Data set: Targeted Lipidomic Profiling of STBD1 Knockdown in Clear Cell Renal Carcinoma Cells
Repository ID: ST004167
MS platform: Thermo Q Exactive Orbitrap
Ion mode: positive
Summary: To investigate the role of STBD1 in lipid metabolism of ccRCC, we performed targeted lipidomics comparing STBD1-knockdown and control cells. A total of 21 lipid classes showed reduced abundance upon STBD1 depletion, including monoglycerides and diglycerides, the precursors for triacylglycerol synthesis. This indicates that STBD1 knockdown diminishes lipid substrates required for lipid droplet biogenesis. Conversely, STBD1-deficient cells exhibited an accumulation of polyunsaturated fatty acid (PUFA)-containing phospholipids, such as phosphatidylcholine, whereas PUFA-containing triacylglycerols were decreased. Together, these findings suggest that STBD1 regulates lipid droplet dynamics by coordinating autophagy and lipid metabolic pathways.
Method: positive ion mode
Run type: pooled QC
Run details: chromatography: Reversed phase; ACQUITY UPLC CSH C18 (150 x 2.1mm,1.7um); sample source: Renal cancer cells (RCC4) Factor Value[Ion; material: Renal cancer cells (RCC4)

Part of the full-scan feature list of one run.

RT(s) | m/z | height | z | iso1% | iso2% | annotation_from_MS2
1026 | 880.833 | 4.6e7 | 1 | 60 | 20 | TG 52:0, C55H106O6 [M+NH4]+
1026 | 906.849 | 4.0e7 | 1 | 66 | 22 | TG 54:1, C57H108O6 [M+NH4]+
1026 | 885.788 | 5.7e6 | 1 | 63 | 21 |
1026 | 911.804 | 5.2e6 | 1 | 65 | 21 |
1026 | 579.535 | 4.3e6 | 1 | 36 | 8 | C37H71O4+
1026 | 605.551 | 1.9e6 | 1 | 47 | - | C39H73O4+
1026 | 607.566 | 1.8e6 | 1 | 38 | - |
1026 | 940.869 | 1.6e6 | 1 | 62 | 23 |
1026 | 984.895 | 1.5e6 | 1 | 78 | 31 | TG 60:4, C63H114O6 [M+NH4]+
1026 | 964.926 | 1.2e6 | 1 | 57 | - |
1026 | 850.823 | 1.1e6 | 1 | 66 | - | C54H104O5 [M+NH4]+
1026 | 990.942 | 9.1e5 | 1 | 68 | 22 |
1028 | 369.352 | 6.0e6 | 1 | 30 | 5 |
1031 | 920.864 | 1.9e6 | 1 | 65 | - | TG 55:1, C58H110O6 [M+NH4]+
1031 | 946.880 | 1.8e6 | 1 | 70 | - | TG 57:2, C60H112O6 [M+NH4]+
1033 | 864.839 | 1.4e7 | 1 | 61 | 21 |
1033 | 591.571 | 7.9e6 | 1 | 43 | 9 |
1033 | 869.793 | 4.4e6 | 1 | 63 | 18 |
1033 | 890.854 | 2.6e6 | 1 | 73 | 34 |
1033 | 847.812 | 1.7e6 | 1 | 57 | - | C55H107O5+
1033 | 894.848 | 1.5e6 | 1 | 56 | 20 | TG 53:0, C56H108O6 [M+NH4]+
1033 | 563.540 | 9.9e5 | 1 | 31 | - |
1034 | 565.556 | 1.2e7 | 1 | 41 | 8 |
1034 | 838.823 | 8.2e6 | 1 | 62 | 19 |
1034 | 843.778 | 3.6e6 | 1 | 61 | 17 |
1034 | 537.524 | 2.1e6 | 1 | 37 | - |
1034 | 821.796 | 1.4e6 | 1 | 60 | - |
1038 | 934.881 | 1.3e7 | 1 | 67 | 23 |
1038 | 960.896 | 1.3e7 | 1 | 68 | 24 | TG 58:2, C61H114O6 [M+NH4]+
1038 | 986.912 | 5.2e6 | 1 | 71 | 30 | TG 60:3, C63H116O6 [M+NH4]+
1038 | 939.835 | 2.0e6 | 1 | 65 | 24 |
1038 | 965.851 | 1.8e6 | 1 | 70 | 24 |
1038 | 1012.927 | 9.7e5 | 1 | 80 | 35 | TG 62:4, C65H118O6 [M+NH4]+
1039 | 908.865 | 1.1e7 | 1 | 64 | 21 | TG 54:0, C57H110O6 [M+NH4]+
1039 | 913.820 | 1.6e6 | 1 | 68 | - |
1042 | 974.912 | 1.8e6 | 1 | 69 | 24 | TG 59:2, C62H116O6 [M+NH4]+
1044 | 948.896 | 1.5e6 | 1 | 64 | 24 | TG 57:1, C60H114O6 [M+NH4]+
1044 | 918.886 | 9.1e5 | 1 | 64 | 26 |
1044 | 369.352 | 9.0e5 | 1 | 31 | - |
1046 | 866.854 | 3.8e6 | 1 | 62 | - |
1046 | 593.587 | 3.8e6 | 1 | 43 | - |
1046 | 892.870 | 2.8e6 | 1 | 62 | 24 | C57H114NO5+
1046 | 565.556 | 2.2e6 | 1 | 41 | 9 |
1046 | 871.810 | 1.7e6 | 1 | 64 | - |
1046 | 619.603 | 1.3e6 | 1 | 47 | 12 |
1047 | 1014.943 | 3.8e6 | 1 | 73 | 31 | TG 62:3, C65H120O6 [M+NH4]+
1049 | 962.912 | 1.2e7 | 1 | 67 | 24 | TG 58:1, C61H116O6 [M+NH4]+
1049 | 988.928 | 1.0e7 | 1 | 70 | 26 | TG 60:2, C63H118O6 [M+NH4]+
1049 | 967.867 | 1.6e6 | 1 | 65 | 22 |
1049 | 993.883 | 1.4e6 | 1 | 69 | 26 |
1051 | 936.896 | 5.2e6 | 1 | 67 | 22 |
1054 | 976.928 | 1.2e6 | 1 | 68 | 24 | TG 59:1, C62H118O6 [M+NH4]+
1054 | 1002.944 | 9.0e5 | 1 | 74 | - | TG 61:2, C64H120O6 [M+NH4]+
1055 | 889.944 | 1.0e6 | 1 | 62 | - |
1055 | 920.902 | 1.0e6 | 1 | 67 | - | C59H114O5 [M+NH4]+
1057 | 369.352 | 2.1e6 | 1 | 30 | - |
1059 | 1016.959 | 3.5e6 | 1 | 76 | 29 | TG 62:2, C65H122O6 [M+NH4]+
1060 | 990.944 | 8.2e6 | 1 | 72 | 26 | TG 60:1, C63H120O6 [M+NH4]+
1060 | 995.898 | 1.0e6 | 1 | 65 | 24 | C63H120NaO6+
1062 | 964.928 | 4.7e6 | 1 | 67 | 23 | TG 58:0, C61H118O6 [M+NH4]+
1070 | 1018.975 | 2.0e6 | 1 | 74 | 27 | TG 62:1, C65H124O6 [M+NH4]+
1070 | 369.352 | 1.9e6 | 1 | 30 | - |
1072 | 992.959 | 2.0e6 | 1 | 70 | 26 |
1083 | 369.352 | 2.0e6 | 1 | 29 | - | C27H45+
1221 | 453.229 | 2.2e6 | 1 | 15 | 1 |
1221 | 439.213 | 1.3e6 | 1 | 14 | 1 |
1221 | 352.108 | 1.1e6 | 1 | 9 | - |
1231 | 789.803 | 1.6e7 | 1 | 55 | 15 |
1231 | 395.405 | 8.9e6 | 2 | 56 | - |
1231 | 736.777 | 1.9e6 | 1 | 58 | 16 |
1231 | 811.785 | 1.8e6 | 1 | 50 | 12 |
1231 | 863.877 | 1.6e6 | 1 | 61 | 21 |
1231 | 432.442 | 1.4e6 | 2 | 59 | - |
1233 | 226.951 | 9.8e5 | 1 | 4 | - |
